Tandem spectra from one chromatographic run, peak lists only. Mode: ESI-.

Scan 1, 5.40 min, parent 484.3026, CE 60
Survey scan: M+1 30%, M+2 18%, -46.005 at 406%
#Mass | Rel. Int.
61.9869 | 10000
139.9609 | 280
169.9467 | 276
201.8230 | 276
309.9314 | 296
374.0595 | 336

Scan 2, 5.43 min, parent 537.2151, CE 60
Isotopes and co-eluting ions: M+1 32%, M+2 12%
#Mass | Rel. Int.
61.9867 | 6113
79.9558 | 10000
80.9634 | 1213
96.9585 | 8081
221.2309 | 1120
277.1286 | 1294
391.2852 | 7773
392.2886 | 1301
445.8787 | 1215
514.0149 | 1176

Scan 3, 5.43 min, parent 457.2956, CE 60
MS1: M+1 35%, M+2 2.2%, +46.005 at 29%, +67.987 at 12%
#Mass | Rel. Int.
61.9868 | 10000
73.0282 | 6094
79.9558 | 7329
353.6705 | 3926
356.9283 | 3906
388.4650 | 4268

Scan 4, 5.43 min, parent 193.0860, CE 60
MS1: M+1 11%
#Mass | Rel. Int.
61.9868 | 4380
101.9233 | 1844
175.1296 | 1060
177.0544 | 10000
178.0560 | 1032
181.9566 | 1282
193.0856 | 4382

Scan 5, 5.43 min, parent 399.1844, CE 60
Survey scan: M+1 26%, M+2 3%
#Mass | Rel. Int.
63.0693 | 406
79.9559 | 10000
80.9637 | 1986
95.9507 | 2502
96.9583 | 831
139.1410 | 522
143.9008 | 623
263.7197 | 510
296.9803 | 490

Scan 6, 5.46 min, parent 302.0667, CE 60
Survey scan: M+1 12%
#Mass | Rel. Int.
55.0287 | 432
79.9558 | 1046
80.9633 | 566
91.0175 | 5215
103.8574 | 412
107.0363 | 10000
107.9278 | 532

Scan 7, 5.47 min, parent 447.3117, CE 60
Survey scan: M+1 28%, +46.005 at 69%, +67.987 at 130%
#Mass | Rel. Int.
79.9556 | 7832
199.9873 | 8125
395.2882 | 8511
428.4636 | 10000
441.2144 | 8887

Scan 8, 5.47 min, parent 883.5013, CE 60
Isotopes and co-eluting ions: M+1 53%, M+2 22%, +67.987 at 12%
#Mass | Rel. Int.
67.1815 | 1683
69.3036 | 1855
73.2600 | 1576
77.4486 | 1718
92.3441 | 10000
101.2948 | 1809
130.2575 | 1948
199.9949 | 1780
207.8155 | 1865

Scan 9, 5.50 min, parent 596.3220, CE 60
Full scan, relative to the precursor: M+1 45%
#Mass | Rel. Int.
61.9867 | 811
104.0489 | 1032
118.0282 | 2208
131.0364 | 2428
132.0443 | 6621
144.0442 | 1004
147.0315 | 980
159.0316 | 662
160.0393 | 10000
162.0548 | 2737

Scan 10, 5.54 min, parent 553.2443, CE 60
#Mass | Rel. Int.
61.9869 | 5947
71.0623 | 460
79.9557 | 2656
80.9635 | 604
95.8545 | 487
95.9509 | 709
96.9586 | 10000
302.1079 | 476
370.3763 | 545
461.6566 | 541

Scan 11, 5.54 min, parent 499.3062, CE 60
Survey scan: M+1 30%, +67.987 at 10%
#Mass | Rel. Int.
61.9869 | 10000
79.9560 | 213
361.2536 | 262
391.3000 | 205

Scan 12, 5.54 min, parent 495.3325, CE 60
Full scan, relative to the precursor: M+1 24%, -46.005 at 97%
#Mass | Rel. Int.
61.9868 | 10000
78.9576 | 4465
79.9558 | 4624
80.9637 | 5845
96.9585 | 6494
136.1682 | 4016
204.0308 | 5039
213.8246 | 4214
361.3299 | 4392
462.6649 | 5269

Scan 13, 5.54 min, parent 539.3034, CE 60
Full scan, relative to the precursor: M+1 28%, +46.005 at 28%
#Mass | Rel. Int.
51.9686 | 260
61.9869 | 3196
79.9559 | 2437
80.9636 | 405
96.9586 | 10000
118.9595 | 306
134.0569 | 329
196.8514 | 279
361.7287 | 310

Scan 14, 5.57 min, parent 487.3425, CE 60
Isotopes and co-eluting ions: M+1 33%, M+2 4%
#Mass | Rel. Int.
54.0580 | 1238
79.9560 | 1273
96.9579 | 1229
166.9379 | 1353
487.3419 | 10000

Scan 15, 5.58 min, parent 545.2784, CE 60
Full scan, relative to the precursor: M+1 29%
#Mass | Rel. Int.
61.9869 | 1704
79.9557 | 1326
80.9636 | 259
96.9586 | 10000
107.8593 | 245
155.9445 | 220
307.3751 | 234
481.1833 | 222
489.8733 | 262
541.2482 | 253

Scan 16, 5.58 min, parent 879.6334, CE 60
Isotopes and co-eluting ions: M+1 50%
#Mass | Rel. Int.
62.0677 | 7349
67.9458 | 7285
79.0082 | 6450
96.0948 | 8037
396.0918 | 8481
410.2351 | 8623
705.8779 | 10000

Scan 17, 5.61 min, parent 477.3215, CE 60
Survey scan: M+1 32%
#Mass | Rel. Int.
59.9986 | 2256
61.9868 | 4971
69.0328 | 2656
79.9558 | 10000
95.0482 | 2544
96.9584 | 4282
165.9848 | 2156

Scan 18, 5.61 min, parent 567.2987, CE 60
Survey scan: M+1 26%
#Mass | Rel. Int.
61.9869 | 311
79.9558 | 3184
80.9637 | 1125
95.9508 | 522
96.9586 | 10000
100.0594 | 212
125.0744 | 246
257.7930 | 259
315.0215 | 232
490.8565 | 283

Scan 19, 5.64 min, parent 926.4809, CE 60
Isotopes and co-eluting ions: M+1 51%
#Mass | Rel. Int.
64.9937 | 7178
74.0755 | 8179
86.8710 | 7275
86.8764 | 8389
130.9699 | 7900
176.8524 | 7803
307.0588 | 8364
877.5950 | 10000

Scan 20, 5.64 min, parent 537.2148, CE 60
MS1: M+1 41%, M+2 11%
#Mass | Rel. Int.
61.9868 | 1097
79.9558 | 6294
80.9635 | 1748
95.9507 | 1192
96.9585 | 10000
103.9183 | 1440
311.0176 | 1182
391.2854 | 5840
445.2025 | 2360
474.8309 | 1223

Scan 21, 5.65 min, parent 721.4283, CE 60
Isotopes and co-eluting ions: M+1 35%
#Mass | Rel. Int.
78.9575 | 10000

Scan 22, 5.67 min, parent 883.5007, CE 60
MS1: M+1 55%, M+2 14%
#Mass | Rel. Int.
103.9189 | 8037
104.9267 | 2338
195.0011 | 2401
297.3491 | 1985
369.2402 | 2006
370.2693 | 2125
391.2823 | 1814
445.2060 | 10000
507.7717 | 1962
554.8320 | 1981

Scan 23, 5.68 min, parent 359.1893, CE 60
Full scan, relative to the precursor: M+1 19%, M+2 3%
#Mass | Rel. Int.
79.9558 | 10000

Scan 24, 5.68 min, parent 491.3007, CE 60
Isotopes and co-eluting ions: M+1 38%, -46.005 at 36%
#Mass | Rel. Int.
57.0329 | 1971
61.9869 | 3098
69.0329 | 3213
79.9559 | 2352
95.0491 | 2068
96.9587 | 2610
99.9243 | 8242
116.9272 | 10000
177.8924 | 1757
194.8104 | 1865

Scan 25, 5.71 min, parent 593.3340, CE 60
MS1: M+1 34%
#Mass | Rel. Int.
59.0123 | 3494
61.9868 | 4509
95.0362 | 10000
120.0805 | 3311
134.0964 | 3235
207.1162 | 2350
432.9267 | 2524
459.2602 | 2333

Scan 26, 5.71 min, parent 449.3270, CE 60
#Mass | Rel. Int.
55.8184 | 2009
59.8594 | 1484
74.0231 | 10000
79.9560 | 3064
92.3406 | 8032
98.8079 | 1932
251.5472 | 1779

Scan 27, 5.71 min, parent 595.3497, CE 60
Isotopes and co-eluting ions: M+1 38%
#Mass | Rel. Int.
59.0124 | 10000
61.9868 | 3127
94.0648 | 2666
96.0801 | 2581
120.0804 | 1035
124.0756 | 1542
131.0367 | 977
132.0441 | 3250
134.0963 | 9268
160.0389 | 5054

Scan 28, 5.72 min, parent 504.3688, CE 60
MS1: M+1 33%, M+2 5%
#Mass | Rel. Int.
50.9147 | 2057
76.9493 | 2032
79.9557 | 3215
130.0860 | 10000
171.0531 | 2338
313.9898 | 3074
451.2441 | 2671

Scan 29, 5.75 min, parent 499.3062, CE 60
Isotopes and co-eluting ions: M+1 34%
#Mass | Rel. Int.
61.9868 | 10000
67.0706 | 587
79.9558 | 1021
80.9277 | 728
80.9636 | 754
81.9516 | 590
134.1786 | 739
169.8627 | 671
383.9240 | 687

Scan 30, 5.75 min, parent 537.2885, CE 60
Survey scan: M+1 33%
#Mass | Rel. Int.
61.9868 | 518
79.9558 | 3416
80.9637 | 724
95.9508 | 1389
96.9586 | 10000
507.2436 | 374
537.2885 | 428

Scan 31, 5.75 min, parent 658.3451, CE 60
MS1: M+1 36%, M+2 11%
#Mass | Rel. Int.
61.9869 | 10000

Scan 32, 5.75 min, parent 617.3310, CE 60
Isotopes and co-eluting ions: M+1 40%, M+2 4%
#Mass | Rel. Int.
59.0120 | 2120
61.9867 | 8799
86.9782 | 2191
94.0647 | 2126
106.0647 | 4451
108.0803 | 3396
120.0805 | 10000
134.0957 | 3921
148.0758 | 2961
200.9505 | 2062

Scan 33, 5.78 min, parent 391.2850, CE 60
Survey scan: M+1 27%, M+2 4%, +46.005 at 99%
#Mass | Rel. Int.
84.9596 | 1425
124.1579 | 1511
183.8614 | 1460
391.2838 | 10000

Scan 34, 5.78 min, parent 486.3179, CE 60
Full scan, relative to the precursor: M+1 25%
#Mass | Rel. Int.
61.9869 | 10000

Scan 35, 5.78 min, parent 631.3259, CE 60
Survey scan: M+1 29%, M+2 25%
#Mass | Rel. Int.
59.0123 | 4814
61.9868 | 7305
69.9997 | 1962
96.0801 | 2617
124.0753 | 3689
134.0962 | 10000
254.2398 | 2065
350.2091 | 2150

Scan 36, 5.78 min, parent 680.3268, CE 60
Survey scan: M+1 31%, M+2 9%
#Mass | Rel. Int.
54.9712 | 253
61.9869 | 10000
82.9527 | 385
89.9468 | 314
120.0805 | 341
201.8775 | 278
313.9781 | 371
365.0778 | 373
489.4372 | 416
520.9584 | 355

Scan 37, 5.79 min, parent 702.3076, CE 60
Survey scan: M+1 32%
#Mass | Rel. Int.
50.0580 | 1541
61.9868 | 10000
73.9866 | 2137
76.0615 | 1570
86.0118 | 2327
92.0138 | 1985
94.0801 | 1696
244.8365 | 1776
282.2796 | 1887

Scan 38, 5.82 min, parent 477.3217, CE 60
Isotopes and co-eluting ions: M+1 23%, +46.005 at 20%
#Mass | Rel. Int.
61.9868 | 10000
73.0280 | 1948
79.9558 | 2136
135.8345 | 1359
174.1033 | 1527

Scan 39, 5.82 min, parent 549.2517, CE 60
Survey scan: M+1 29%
#Mass | Rel. Int.
61.9868 | 1858
62.0347 | 784
79.9560 | 10000
83.0486 | 1592
95.9508 | 4055
96.9586 | 5024
252.0102 | 1041
315.0978 | 1029
428.4069 | 1113

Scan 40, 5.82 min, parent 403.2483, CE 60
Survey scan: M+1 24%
#Mass | Rel. Int.
54.9966 | 6753
55.0173 | 7446
64.0793 | 7012
93.9108 | 6709
155.9897 | 8037
215.2359 | 9062
367.6916 | 8145
393.2185 | 7881
401.1372 | 10000

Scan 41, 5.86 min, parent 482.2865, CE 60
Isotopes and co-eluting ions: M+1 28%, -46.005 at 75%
#Mass | Rel. Int.
61.9869 | 10000
78.0213 | 227
85.1010 | 204
96.9581 | 251
206.0295 | 264
305.8766 | 243

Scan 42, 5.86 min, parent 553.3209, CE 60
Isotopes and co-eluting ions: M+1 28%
#Mass | Rel. Int.
60.8908 | 988
61.9868 | 6714
62.9525 | 1053
63.0194 | 930
79.9559 | 2026
80.9633 | 1196
96.9586 | 10000
162.8378 | 1360
520.9359 | 1226

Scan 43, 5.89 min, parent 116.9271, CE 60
#Mass | Rel. Int.
74.0274 | 269
99.9243 | 10000
100.9243 | 582
116.9269 | 1431

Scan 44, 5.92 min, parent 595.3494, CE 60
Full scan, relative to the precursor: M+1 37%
#Mass | Rel. Int.
52.0410 | 1110
59.0125 | 9150
63.9976 | 938
94.0647 | 1631
134.0967 | 10000
234.0039 | 986
305.7354 | 1011
343.8369 | 1078
413.6941 | 1016
520.9884 | 1898

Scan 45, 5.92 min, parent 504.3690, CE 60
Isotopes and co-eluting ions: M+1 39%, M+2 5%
#Mass | Rel. Int.
59.0021 | 1774
61.9868 | 10000
103.9479 | 2152
130.0859 | 3582
232.9857 | 2181
308.8434 | 2396

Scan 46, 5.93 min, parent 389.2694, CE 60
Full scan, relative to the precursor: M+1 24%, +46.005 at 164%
#Mass | Rel. Int.
50.4566 | 1412
61.4707 | 1520
62.3362 | 1709
81.3221 | 1381
92.3415 | 2646
163.5999 | 1691
194.3122 | 1709
206.2144 | 1643
369.4231 | 1622
389.2690 | 10000

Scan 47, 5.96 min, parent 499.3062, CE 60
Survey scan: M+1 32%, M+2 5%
#Mass | Rel. Int.
61.9867 | 4355
79.9557 | 3057
111.9043 | 2423
215.8551 | 2463
271.2901 | 2561
351.0750 | 2537
499.3041 | 10000

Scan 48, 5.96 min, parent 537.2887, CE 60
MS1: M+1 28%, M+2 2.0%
#Mass | Rel. Int.
61.9868 | 1659
79.9559 | 4023
80.9635 | 430
95.9507 | 675
96.9587 | 10000
125.8384 | 352
141.8646 | 374

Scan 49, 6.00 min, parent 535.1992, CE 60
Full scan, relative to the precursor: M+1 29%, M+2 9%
#Mass | Rel. Int.
52.9046 | 1847
61.9867 | 10000
96.0303 | 1982
96.9586 | 2639
190.2140 | 2124
365.8907 | 2566
389.2689 | 4531

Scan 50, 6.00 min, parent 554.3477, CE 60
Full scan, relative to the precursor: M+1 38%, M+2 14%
#Mass | Rel. Int.
61.9868 | 10000
79.9561 | 3914
96.9587 | 9834
119.0489 | 9146
191.2037 | 2295
202.1248 | 2075
363.7512 | 3098
390.8572 | 2021
402.7011 | 2372

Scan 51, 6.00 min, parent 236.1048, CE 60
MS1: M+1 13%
#Mass | Rel. Int.
51.6903 | 1340
53.5143 | 1597
92.3417 | 3167
134.7630 | 1945
148.0515 | 10000
149.0968 | 2468
152.3887 | 2372
175.9787 | 2120

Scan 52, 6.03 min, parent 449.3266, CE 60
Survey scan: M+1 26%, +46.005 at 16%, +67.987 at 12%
#Mass | Rel. Int.
80.9177 | 7339
117.0564 | 8364
169.9594 | 8647
172.8592 | 9658
272.8145 | 8779
274.7298 | 10000
404.3904 | 8384

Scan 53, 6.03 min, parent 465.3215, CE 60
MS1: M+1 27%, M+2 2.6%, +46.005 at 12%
#Mass | Rel. Int.
69.0329 | 5142
96.9585 | 10000
131.1604 | 4368
197.0715 | 4412
256.9445 | 4543
349.1719 | 4338

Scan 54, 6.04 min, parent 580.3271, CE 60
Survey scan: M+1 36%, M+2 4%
#Mass | Rel. Int.
61.9868 | 800
116.0492 | 10000
121.1286 | 795
144.0441 | 5396
215.0347 | 820
223.7900 | 775
281.8306 | 735
303.9181 | 798
307.1440 | 764

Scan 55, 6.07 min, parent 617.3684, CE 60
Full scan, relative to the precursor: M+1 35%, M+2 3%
#Mass | Rel. Int.
59.0123 | 10000
61.9867 | 5210
70.9965 | 1772
221.0442 | 2263
272.8613 | 2064
505.3700 | 2820

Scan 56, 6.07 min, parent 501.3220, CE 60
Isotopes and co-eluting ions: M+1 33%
#Mass | Rel. Int.
61.9869 | 10000
145.9885 | 2559
268.7018 | 3232
306.0558 | 2820
403.8046 | 2539

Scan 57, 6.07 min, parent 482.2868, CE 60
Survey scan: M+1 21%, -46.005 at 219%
#Mass | Rel. Int.
61.9869 | 10000
92.3404 | 241

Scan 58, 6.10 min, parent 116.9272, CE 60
#Mass | Rel. Int.
92.3434 | 1426
99.9243 | 10000
100.9242 | 1230
116.9270 | 1328

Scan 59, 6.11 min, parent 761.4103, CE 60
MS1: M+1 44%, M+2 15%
#Mass | Rel. Int.
57.0331 | 4578
59.0124 | 10000
71.0121 | 1864
83.0122 | 429
85.0279 | 659
369.8123 | 384
456.1162 | 385
521.0170 | 407
606.7503 | 393
739.1317 | 423

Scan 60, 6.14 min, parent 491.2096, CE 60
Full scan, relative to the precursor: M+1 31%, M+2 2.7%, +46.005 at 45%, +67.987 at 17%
#Mass | Rel. Int.
61.9866 | 7661
62.0716 | 8940
156.1982 | 8779
177.8900 | 8184
197.7679 | 8896
220.1327 | 10000
246.1860 | 9941

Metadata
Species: Rattus norvegicus
Acquired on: Thermo Q Exactive Orbitrap
Sample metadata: health: CCl4-induced liver fibrosis; treatment: Rhododendron molle extract; material: feces; time: 2 weeks; dose: 0.315 g/kg body weight; chromatography: Reversed phase; ACQUITY UPLC HSS T3 (100 x 2.1mm, 1.8um)
Title: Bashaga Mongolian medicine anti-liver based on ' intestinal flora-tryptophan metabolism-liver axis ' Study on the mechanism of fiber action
